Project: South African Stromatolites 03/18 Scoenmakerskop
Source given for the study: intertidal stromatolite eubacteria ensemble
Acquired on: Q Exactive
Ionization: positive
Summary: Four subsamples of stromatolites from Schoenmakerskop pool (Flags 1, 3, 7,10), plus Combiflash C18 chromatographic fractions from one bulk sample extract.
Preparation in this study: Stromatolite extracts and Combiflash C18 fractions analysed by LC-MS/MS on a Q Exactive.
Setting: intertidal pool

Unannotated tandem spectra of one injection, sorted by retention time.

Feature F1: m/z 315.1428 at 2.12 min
105.034	62
149.060	329
169.084	100
232.929	36
250.940	23
255.120	16
315.142	999

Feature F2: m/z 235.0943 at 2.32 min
86.097	956
235.094	999

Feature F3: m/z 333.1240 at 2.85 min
149.060	20
150.063	15
163.073	473
165.089	22
170.089	19
177.089	49
195.099	58
207.099	24
225.110	164
239.126	60
260.107	28
288.103	50
289.098	52
290.081	106
301.158	24
315.112	38
333.124	999

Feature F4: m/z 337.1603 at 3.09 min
75.081	19
91.902	26
109.101	31
121.101	32
203.032	25
298.835	24
305.139	50
337.160	999

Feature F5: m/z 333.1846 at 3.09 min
82.072	40
149.060	174
150.063	96
163.073	999
176.056	81
177.089	87
195.099	207
222.081	46
225.110	231
239.124	224
283.108	45
287.140	532
288.101	55
289.098	49
290.082	130
301.157	160
315.114	91
319.165	549
327.799	52

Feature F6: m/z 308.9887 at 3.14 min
182.084	197
214.074	119
308.989	999

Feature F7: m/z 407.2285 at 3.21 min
163.073	367
177.088	999
207.099	767
239.126	103
253.141	112
269.136	181
283.151	223
301.162	43

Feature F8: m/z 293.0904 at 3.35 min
81.081	35
90.977	31
119.085	41
157.101	43
168.102	86
192.161	36
293.090	999

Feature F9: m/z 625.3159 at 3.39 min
128.964	35
151.028	33
207.099	61
217.081	140
249.107	325
261.107	96
293.134	120
314.079	34
325.161	63
337.160	373
367.170	122
369.186	120
399.197	48
408.197	33
504.895	35
531.254	35
563.278	999
595.302	230

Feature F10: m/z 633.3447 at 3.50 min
151.073	34
163.073	833
165.089	65
177.088	999
181.084	90
195.099	143
207.099	936
209.115	103
223.131	66
225.110	265
237.107	32
239.125	340
253.141	105
269.137	145
283.152	405
287.148	36
301.162	134
315.178	60
475.229	37
477.245	32
507.249	41

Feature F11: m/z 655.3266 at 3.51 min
185.056	30
217.081	254
249.107	176
261.108	235
293.134	318
325.160	98
337.160	581
367.176	36
369.187	162
473.515	32
531.251	322
563.278	999
568.990	34
593.286	51
595.304	196
607.306	62

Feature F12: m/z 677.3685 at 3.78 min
163.073	355
177.089	973
193.121	32
207.099	999
223.130	68
225.109	45
237.110	59
239.126	183
253.141	154
269.136	179
283.152	432
287.148	35
301.161	111
475.227	50
521.269	59

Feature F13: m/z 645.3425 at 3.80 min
163.073	414
164.086	46
177.088	999
193.120	49
199.931	44
207.099	964
237.109	58
239.125	149
253.142	57
269.136	173
283.152	295
301.161	65
323.174	46
475.228	105
521.269	50

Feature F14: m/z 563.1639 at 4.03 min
91.905	45
107.049	33
121.029	75
137.060	72
173.147	33
234.091	56
274.086	38
380.141	36
385.134	77
401.129	37
413.127	54
419.719	33
441.124	38
491.179	84
495.126	999
507.170	194
513.137	93
517.157	68
519.173	71
535.165	490
545.151	82
563.158	546

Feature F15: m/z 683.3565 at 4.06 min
163.072	80
177.088	112
207.100	55
253.868	37
293.132	70
337.159	143
369.187	71
413.213	75
651.328	100
683.357	999

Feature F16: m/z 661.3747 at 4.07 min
163.073	719
177.088	999
178.091	89
207.099	912
208.102	34
209.114	86
237.110	62
239.125	502
253.141	123
283.152	432
301.162	73
315.178	82
329.191	33
333.190	35
377.215	52
597.322	48

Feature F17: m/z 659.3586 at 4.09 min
163.073	151
177.088	999
207.099	796
239.126	77
253.141	95
269.136	82
283.152	401
301.162	77

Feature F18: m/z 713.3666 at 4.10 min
177.089	94
207.099	50
261.107	54
337.160	999
369.186	482
413.212	47
651.330	663
683.356	236
713.366	45

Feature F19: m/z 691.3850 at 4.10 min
163.073	219
177.088	999
207.099	913
237.110	43
239.125	149
253.141	101
269.135	61
283.152	521
301.162	123
377.215	41

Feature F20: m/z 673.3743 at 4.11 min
137.060	54
177.089	999
207.099	830
253.141	48
283.152	463
301.161	86

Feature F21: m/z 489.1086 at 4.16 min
295.087	146
343.123	51
361.134	202
371.119	102
375.182	31
387.110	36
388.123	36
389.129	428
399.113	47
416.116	160
417.124	999
445.117	60
489.110	84

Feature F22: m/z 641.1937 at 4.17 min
107.049	46
121.028	44
133.065	45
137.060	999
138.064	48
157.011	38
315.996	45
351.077	166
417.121	43
445.118	437
609.184	57

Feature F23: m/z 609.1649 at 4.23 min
137.060	271
165.055	46
295.087	79
361.134	204
371.118	79
387.111	73
388.123	45
389.129	579
399.113	38
416.114	75
417.124	999
521.151	32
549.144	44
609.169	37

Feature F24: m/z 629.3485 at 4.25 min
177.088	999
207.099	841
253.141	71
269.136	38
283.152	505
301.162	115

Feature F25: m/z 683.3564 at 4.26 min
337.160	999
369.186	195
683.355	217

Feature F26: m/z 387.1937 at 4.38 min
83.049	120
101.060	45
115.087	33
175.016	542
227.047	37
231.078	98
275.068	130
331.131	999
387.194	121

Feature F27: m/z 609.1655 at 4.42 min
121.029	95
133.065	32
137.060	999
165.056	40
177.088	32
295.087	53
314.082	49
361.134	125
371.121	49
372.128	42
387.115	32
388.121	59
389.129	318
399.116	32
415.105	32
416.117	189
417.124	689
429.123	40
521.151	34
545.149	37
549.151	78

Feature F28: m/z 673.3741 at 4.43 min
177.088	999
207.099	811
253.141	49
283.152	422
301.162	83

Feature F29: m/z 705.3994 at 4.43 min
177.088	999
207.099	856
253.141	43
283.152	518
301.162	125
329.194	33
377.215	51

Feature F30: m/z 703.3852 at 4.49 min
177.089	999
207.099	861
253.141	79
269.136	32
283.152	517
301.162	81
329.194	33
377.216	48

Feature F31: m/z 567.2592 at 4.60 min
84.060	33
91.904	54
149.905	30
164.177	37
218.889	35
374.875	32
489.229	107
549.253	431
567.261	999

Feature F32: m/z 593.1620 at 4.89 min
147.044	97
359.119	56
387.113	112
415.108	999
481.256	35
533.150	650
561.145	350
593.163	141

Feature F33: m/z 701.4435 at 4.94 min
143.086	32
173.150	31
273.147	322
276.696	32
365.209	108
381.204	320
396.227	999
399.743	33
436.254	44
590.551	38
639.864	33
701.440	474

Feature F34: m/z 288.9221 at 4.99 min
90.977	999
95.086	33
220.935	371

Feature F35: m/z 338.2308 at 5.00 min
91.903	48
116.071	173
199.847	33
218.051	35
232.929	62
250.942	33
338.231	999

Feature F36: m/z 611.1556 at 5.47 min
85.113	42
109.103	67
113.913	53
257.035	50
305.005	51
531.229	999
533.223	57
535.633	59
585.708	65
611.155	396

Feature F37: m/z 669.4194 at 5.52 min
91.904	22
163.085	17
167.217	11
168.162	9
188.069	88
240.121	111
381.455	12
387.190	296
470.297	11
471.282	18
624.402	14
669.420	999

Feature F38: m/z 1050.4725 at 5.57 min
76.873	53
83.087	49
91.906	101
101.120	56
155.070	999
233.893	65
241.107	119
285.343	60
346.081	61
590.365	67
609.155	65
690.251	67
916.020	68

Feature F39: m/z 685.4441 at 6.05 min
91.904	30
247.131	43
313.109	31
313.176	159
328.201	60
330.142	40
365.210	142
380.233	118
667.436	99
685.446	999

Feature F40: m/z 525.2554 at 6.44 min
112.992	32
131.002	63
171.034	49
177.007	77
195.018	47
215.023	142
233.034	59
367.195	999
507.240	75
525.253	417

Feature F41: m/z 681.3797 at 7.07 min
116.081	17
301.177	23
327.194	100
376.168	53
377.176	340
403.191	22
681.380	999

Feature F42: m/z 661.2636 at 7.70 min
447.255	41
497.197	40
503.241	42
509.231	50
511.210	37
514.232	53
535.213	74
541.255	34
553.220	64
567.239	136
570.224	222
585.247	40
629.238	999

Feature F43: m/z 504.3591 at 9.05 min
249.067	87
305.130	295
361.193	999
417.256	560
473.318	492

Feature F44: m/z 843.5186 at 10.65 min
81.070	31
82.952	36
84.891	32
85.028	41
91.904	71
109.028	34
121.102	31
299.071	40
320.118	41
495.293	136
521.308	123
775.533	999

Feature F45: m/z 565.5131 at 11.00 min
91.104	21
102.097	16
244.086	21
247.107	19
281.295	51
282.279	147
299.305	36
309.325	48
310.312	155
327.335	24
490.783	20
550.141	18
565.516	999

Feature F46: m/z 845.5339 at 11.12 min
85.029	36
495.295	110
497.307	42
523.325	66
709.526	131
777.550	999

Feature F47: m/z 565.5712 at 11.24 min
281.295	290
282.279	999
299.306	206
309.327	305
310.311	971
327.338	195
565.572	94

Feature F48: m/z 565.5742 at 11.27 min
281.295	261
282.279	999
299.306	207
309.327	298
310.311	975
327.338	212

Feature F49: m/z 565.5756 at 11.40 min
281.296	318
282.279	906
299.306	218
309.327	282
310.311	999
327.337	196

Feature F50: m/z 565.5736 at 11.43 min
281.296	306
282.279	973
299.305	229
309.327	287
310.311	999
327.337	224
565.576	71

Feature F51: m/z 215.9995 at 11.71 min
87.977	999
121.101	41
173.989	625
175.034	33

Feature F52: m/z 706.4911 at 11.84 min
87.044	51
91.905	82
118.098	48
301.737	58
318.817	59
327.079	115
330.796	51
383.141	221
439.204	579
440.252	62
444.660	59
495.266	999
510.063	56
551.328	572
553.111	56
564.245	58
607.391	504
616.118	55
663.455	447

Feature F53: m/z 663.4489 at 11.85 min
265.921	61
327.077	243
378.257	47
383.142	290
439.204	579
495.267	999
551.329	521
607.390	348
619.278	51
636.747	46
663.441	101

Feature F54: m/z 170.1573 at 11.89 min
111.117	213
128.143	999
170.154	840

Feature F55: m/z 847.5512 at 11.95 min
85.028	53
215.159	31
313.272	41
497.310	181
523.324	108
548.073	34
671.680	31
761.488	33
779.564	999

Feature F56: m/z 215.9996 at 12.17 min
87.977	999
123.081	31
173.989	640
175.035	47

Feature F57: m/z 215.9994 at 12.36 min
87.977	999
121.101	33
123.081	41
173.989	684
175.034	30

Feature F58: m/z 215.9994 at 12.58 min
87.977	999
123.080	42
173.989	598
175.035	40

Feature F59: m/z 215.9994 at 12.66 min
87.977	999
123.081	42
173.989	613
175.034	44

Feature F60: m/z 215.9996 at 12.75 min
87.977	999
121.102	39
123.081	49
173.989	639
175.034	31
